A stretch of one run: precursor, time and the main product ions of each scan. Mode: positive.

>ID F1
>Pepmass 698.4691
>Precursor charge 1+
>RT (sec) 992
m/z|Intensity
360.220|36
477.556|32
516.460|34
517.456|59
518.478|82
534.688|32
536.554|53
574.389|38
580.176|31
584.203|33
599.006|30
610.475|65
611.327|684
613.028|43
638.383|521
639.423|999
640.376|33
641.031|42
679.848|31
680.720|189
681.528|157
687.030|47
$$$$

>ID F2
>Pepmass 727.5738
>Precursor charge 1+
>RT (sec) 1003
m/z|Intensity
184.028|999
709.529|149
$$$$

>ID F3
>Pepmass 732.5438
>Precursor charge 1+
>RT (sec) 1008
m/z|Intensity
184.016|999
185.022|282
186.007|105
$$$$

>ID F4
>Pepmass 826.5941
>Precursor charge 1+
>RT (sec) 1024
m/z|Intensity
183.976|999
496.385|41
643.486|120
767.376|644
808.472|39
$$$$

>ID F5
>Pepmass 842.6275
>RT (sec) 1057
m/z|Intensity
502.279|31
782.508|58
783.512|116
784.483|189
804.462|999
805.464|276
824.717|52
$$$$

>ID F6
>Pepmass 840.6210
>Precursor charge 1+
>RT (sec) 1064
m/z|Intensity
184.017|156
544.409|47
551.999|43
560.275|58
570.303|39
629.500|36
646.607|36
653.565|44
654.657|55
655.503|390
657.479|241
699.455|70
762.470|39
763.475|42
779.495|42
780.487|157
781.419|999
782.414|404
797.243|65
804.538|178
808.619|45
822.583|216
$$$$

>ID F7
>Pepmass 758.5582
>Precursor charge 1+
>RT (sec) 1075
m/z|Intensity
184.034|999
185.012|270
186.038|103
$$$$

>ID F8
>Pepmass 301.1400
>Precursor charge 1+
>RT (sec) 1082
m/z|Intensity
165.070|62
177.051|71
213.097|112
240.206|999
241.178|68
245.143|66
257.152|44
259.164|63
271.731|80
283.142|266
283.987|44
$$$$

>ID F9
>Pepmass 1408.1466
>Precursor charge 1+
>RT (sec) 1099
m/z|Intensity
685.542|33
686.483|32
702.997|73
703.598|847
704.532|999
705.527|234
717.622|39
718.534|42
885.967|53
886.626|485
887.585|802
888.584|223
$$$$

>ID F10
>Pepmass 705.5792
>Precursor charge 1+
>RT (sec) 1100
m/z|Intensity
125.000|35
184.073|999
185.077|259
186.078|108
$$$$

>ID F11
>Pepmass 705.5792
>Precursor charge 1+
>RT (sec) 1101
m/z|Intensity
184.013|999
185.026|273
186.006|112
686.526|41
687.495|144
$$$$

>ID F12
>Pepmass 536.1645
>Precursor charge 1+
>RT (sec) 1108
m/z|Intensity
147.066|165
149.045|455
167.055|51
221.085|135
223.064|102
239.095|41
281.051|999
299.062|630
326.966|135
341.018|159
344.977|142
359.029|95
415.037|519
503.107|31
$$$$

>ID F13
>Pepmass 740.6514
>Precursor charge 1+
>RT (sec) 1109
m/z|Intensity
184.024|999
184.989|276
186.003|83
710.736|170
711.612|41
722.606|161
$$$$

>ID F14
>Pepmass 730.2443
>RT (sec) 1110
m/z|Intensity
184.073|999
237.079|634
311.098|45
$$$$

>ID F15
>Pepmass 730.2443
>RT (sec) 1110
m/z|Intensity
183.987|639
184.958|31
237.001|159
681.051|999
711.525|74
712.577|37
$$$$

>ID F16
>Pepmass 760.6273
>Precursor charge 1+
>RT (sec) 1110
m/z|Intensity
146.982|118
577.563|999
701.556|424
760.630|31
$$$$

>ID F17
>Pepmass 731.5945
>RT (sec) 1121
m/z|Intensity
184.024|999
185.044|219
186.057|84
682.058|36
713.611|174
$$$$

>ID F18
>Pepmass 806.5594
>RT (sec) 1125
m/z|Intensity
146.982|322
184.073|956
600.505|47
601.512|148
621.487|106
622.489|382
623.492|999
746.481|146
747.485|600
806.560|321
$$$$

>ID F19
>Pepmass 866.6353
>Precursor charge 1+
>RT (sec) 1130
m/z|Intensity
781.510|44
807.682|76
808.479|999
$$$$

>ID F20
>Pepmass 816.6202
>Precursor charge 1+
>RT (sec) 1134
m/z|Intensity
183.945|35
630.753|39
631.687|193
675.673|105
758.554|999
799.732|34
$$$$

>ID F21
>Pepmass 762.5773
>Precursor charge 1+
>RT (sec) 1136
m/z|Intensity
125.000|36
184.073|999
185.077|449
186.078|455
187.081|103
$$$$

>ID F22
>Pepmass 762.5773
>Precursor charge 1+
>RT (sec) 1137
m/z|Intensity
183.963|999
185.001|606
185.975|596
186.988|174
188.074|33
$$$$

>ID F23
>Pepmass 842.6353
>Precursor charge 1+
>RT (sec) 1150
m/z|Intensity
133.000|38
146.982|364
169.793|40
184.073|991
225.983|38
232.797|35
260.780|35
263.138|33
300.737|44
306.382|44
346.387|44
459.229|45
626.392|36
631.894|42
637.517|141
659.500|999
758.318|36
780.341|38
783.498|181
$$$$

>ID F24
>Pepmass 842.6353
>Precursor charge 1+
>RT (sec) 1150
m/z|Intensity
659.387|133
783.419|999
784.513|425
$$$$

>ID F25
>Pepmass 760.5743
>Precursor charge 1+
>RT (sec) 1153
m/z|Intensity
184.062|999
185.029|281
186.072|100
$$$$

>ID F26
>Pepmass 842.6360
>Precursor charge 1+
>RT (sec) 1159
m/z|Intensity
146.982|329
184.073|456
282.878|35
310.130|36
327.668|38
390.917|36
438.256|37
478.984|44
626.937|36
637.521|141
659.501|999
707.253|44
783.494|142
$$$$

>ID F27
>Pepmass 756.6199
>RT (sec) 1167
m/z|Intensity
184.073|999
185.077|350
186.078|260
756.623|34
$$$$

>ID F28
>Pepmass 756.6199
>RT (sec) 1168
m/z|Intensity
183.984|999
185.006|385
185.984|268
186.987|35
632.519|74
$$$$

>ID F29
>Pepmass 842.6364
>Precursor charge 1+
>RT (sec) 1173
m/z|Intensity
184.007|139
782.552|130
783.487|999
784.530|590
$$$$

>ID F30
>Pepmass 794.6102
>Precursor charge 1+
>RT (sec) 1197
m/z|Intensity
184.006|547
611.491|202
735.411|999
$$$$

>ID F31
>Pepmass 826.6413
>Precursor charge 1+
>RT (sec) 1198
m/z|Intensity
94.115|80
146.983|104
162.157|58
167.980|106
184.073|999
185.989|142
189.125|67
202.770|66
210.865|75
231.932|83
337.127|76
346.749|61
364.143|86
500.993|72
577.265|76
581.522|78
593.159|66
655.516|65
$$$$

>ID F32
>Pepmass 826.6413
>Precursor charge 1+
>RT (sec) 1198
m/z|Intensity
184.119|285
462.295|139
464.362|124
508.265|73
520.409|135
603.547|513
643.538|66
648.620|64
685.492|77
691.619|107
741.568|110
766.958|215
767.614|999
768.487|213
769.693|108
791.221|68
794.762|351
795.873|74
797.339|92
806.713|78
808.620|166
809.557|63
$$$$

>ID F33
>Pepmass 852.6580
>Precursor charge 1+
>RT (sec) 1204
m/z|Intensity
464.325|93
488.276|83
490.287|113
507.457|69
530.742|93
550.389|94
579.399|68
597.437|87
711.431|164
764.442|77
767.986|97
770.675|195
785.495|77
792.622|84
793.578|674
794.566|999
798.655|102
816.559|68
817.738|69
818.382|105
824.207|97
834.809|261
$$$$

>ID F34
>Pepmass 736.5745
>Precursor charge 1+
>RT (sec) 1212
m/z|Intensity
184.036|999
185.039|253
186.042|100
$$$$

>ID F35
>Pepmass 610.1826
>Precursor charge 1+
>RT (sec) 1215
m/z|Intensity
147.066|60
149.045|176
221.084|352
239.095|104
266.999|163
281.051|238
285.010|254
299.062|140
326.966|36
344.976|50
355.070|999
400.984|195
415.037|104
418.995|51
$$$$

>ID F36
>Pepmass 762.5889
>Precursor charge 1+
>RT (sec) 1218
m/z|Intensity
184.016|999
185.039|318
186.038|102
$$$$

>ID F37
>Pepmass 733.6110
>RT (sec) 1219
m/z|Intensity
184.073|999
185.077|267
186.077|111
$$$$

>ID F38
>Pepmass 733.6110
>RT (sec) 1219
m/z|Intensity
184.037|999
185.045|292
186.058|118
609.615|32
715.593|179
$$$$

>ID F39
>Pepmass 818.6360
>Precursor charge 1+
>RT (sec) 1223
m/z|Intensity
184.047|305
677.652|94
759.522|199
760.587|999
$$$$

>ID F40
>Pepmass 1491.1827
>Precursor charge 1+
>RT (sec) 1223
m/z|Intensity
731.476|582
760.462|884
774.516|95
943.488|999
$$$$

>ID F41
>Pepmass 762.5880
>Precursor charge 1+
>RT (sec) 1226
m/z|Intensity
184.032|999
184.999|293
186.015|103
$$$$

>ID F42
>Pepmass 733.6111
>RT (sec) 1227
m/z|Intensity
125.000|31
184.073|999
185.077|251
186.078|107
$$$$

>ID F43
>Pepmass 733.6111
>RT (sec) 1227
m/z|Intensity
184.026|999
185.015|325
185.998|93
715.551|187
$$$$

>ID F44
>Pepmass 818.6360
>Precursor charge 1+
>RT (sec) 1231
m/z|Intensity
184.039|397
506.411|30
552.288|40
633.453|193
635.403|32
675.989|35
677.399|121
758.672|38
759.470|200
760.548|999
$$$$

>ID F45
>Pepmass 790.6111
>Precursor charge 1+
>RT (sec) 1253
m/z|Intensity
125.000|32
184.073|999
185.077|423
186.078|452
187.081|88
$$$$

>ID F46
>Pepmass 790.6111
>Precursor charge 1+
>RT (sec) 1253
m/z|Intensity
184.044|999
185.031|441
186.023|415
187.059|88
$$$$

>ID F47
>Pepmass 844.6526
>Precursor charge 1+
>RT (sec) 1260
m/z|Intensity
183.961|188
550.320|31
659.505|35
785.421|102
786.486|999
$$$$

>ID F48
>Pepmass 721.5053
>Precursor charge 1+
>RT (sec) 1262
m/z|Intensity
184.031|999
185.030|149
202.097|141
345.194|111
437.446|123
475.138|126
508.282|160
530.560|212
537.552|156
559.799|119
575.630|153
580.529|150
581.588|280
586.081|200
596.626|148
597.519|635
661.518|931
663.486|207
677.495|151
686.461|138
703.871|857
704.683|621
$$$$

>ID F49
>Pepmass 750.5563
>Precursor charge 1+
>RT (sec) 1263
m/z|Intensity
133.946|49
146.982|956
171.160|57
181.802|46
184.073|999
185.077|154
208.058|54
217.205|50
229.084|49
361.270|90
372.749|44
387.288|101
440.188|65
489.757|48
596.516|51
603.542|115
604.537|275
607.388|60
625.520|187
626.520|473
715.941|49
$$$$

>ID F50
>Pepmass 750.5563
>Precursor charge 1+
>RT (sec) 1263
m/z|Intensity
184.074|107
364.258|147
390.270|195
392.337|82
604.453|47
625.513|756
626.482|999
663.393|123
706.463|35
$$$$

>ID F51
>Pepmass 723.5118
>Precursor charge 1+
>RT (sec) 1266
m/z|Intensity
184.165|159
186.038|30
235.275|76
265.256|37
467.309|49
575.386|39
577.561|53
582.493|45
593.122|45
597.621|33
598.739|323
599.435|999
607.438|44
625.520|278
652.724|41
663.433|179
664.416|836
705.334|273
706.492|172
714.404|42
$$$$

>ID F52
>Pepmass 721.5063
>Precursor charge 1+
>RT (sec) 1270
m/z|Intensity
184.073|999
185.077|265
186.078|159
$$$$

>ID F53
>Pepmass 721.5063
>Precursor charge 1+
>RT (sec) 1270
m/z|Intensity
184.033|999
185.100|239
185.990|293
186.987|41
411.280|36
443.157|35
480.373|51
575.550|90
596.981|33
597.621|154
640.440|33
661.502|57
662.928|36
704.519|43
$$$$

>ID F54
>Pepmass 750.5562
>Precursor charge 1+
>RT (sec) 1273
m/z|Intensity
184.101|654
184.971|152
186.157|79
359.271|78
361.204|210
364.210|143
387.248|90
390.238|845
392.208|153
603.558|124
604.572|82
608.605|155
609.481|144
625.458|52
626.461|999
652.560|63
663.329|130
706.234|47
707.504|441
718.601|50
732.552|142
733.370|61
$$$$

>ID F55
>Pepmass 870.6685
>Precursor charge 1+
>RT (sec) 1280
m/z|Intensity
184.021|46
811.634|159
812.644|999
$$$$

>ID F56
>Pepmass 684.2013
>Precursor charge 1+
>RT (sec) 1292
m/z|Intensity
147.066|108
149.045|279
167.056|34
207.032|109
221.084|440
223.064|59
225.043|262
239.095|125
266.999|108
281.051|193
285.010|187
299.062|125
341.018|999
355.070|579
359.029|669
400.984|180
418.995|46
429.089|289
475.004|64
$$$$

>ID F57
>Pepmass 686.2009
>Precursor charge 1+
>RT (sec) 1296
m/z|Intensity
147.065|162
149.045|531
221.085|577
222.086|186
223.079|195
225.043|416
239.095|204
281.051|191
285.011|158
341.018|986
342.019|453
343.016|999
355.070|553
356.071|318
357.068|653
359.029|539
360.029|383
361.026|703
402.984|182
429.090|259
430.089|187
431.086|497
$$$$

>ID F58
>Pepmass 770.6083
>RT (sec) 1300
m/z|Intensity
184.035|977
502.328|106
629.547|999
710.544|71
$$$$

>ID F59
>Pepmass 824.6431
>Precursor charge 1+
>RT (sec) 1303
m/z|Intensity
183.947|999
184.950|267
185.959|68
641.489|40
764.418|76
765.412|258
$$$$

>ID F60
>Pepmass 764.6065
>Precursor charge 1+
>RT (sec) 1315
m/z|Intensity
184.047|999
185.030|296
186.062|107
$$$$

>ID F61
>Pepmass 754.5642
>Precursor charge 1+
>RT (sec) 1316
m/z|Intensity
361.174|138
362.190|264
363.173|170
392.206|696
393.212|999
394.180|551
613.448|244
736.473|270
$$$$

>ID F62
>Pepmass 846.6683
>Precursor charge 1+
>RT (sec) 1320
m/z|Intensity
184.015|79
661.650|115
787.663|137
788.589|999
817.022|52
$$$$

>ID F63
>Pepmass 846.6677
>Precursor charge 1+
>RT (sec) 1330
m/z|Intensity
184.117|43
506.450|30
641.396|34
661.646|253
663.634|30
787.441|999
788.564|954
807.648|50
816.455|78
833.535|56
$$$$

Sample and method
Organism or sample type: Homo sapiens
Mass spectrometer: LTQ Velos ETD
Study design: Plasma lipidomics (LC-MS/MS) of people in a rare undiagnosed disease network, their relatives and a reference population without known metabolic disease. The design supports comparing patient and family samples against reference individuals, with blanks and NIST plasma QCs monitoring data quality.
Run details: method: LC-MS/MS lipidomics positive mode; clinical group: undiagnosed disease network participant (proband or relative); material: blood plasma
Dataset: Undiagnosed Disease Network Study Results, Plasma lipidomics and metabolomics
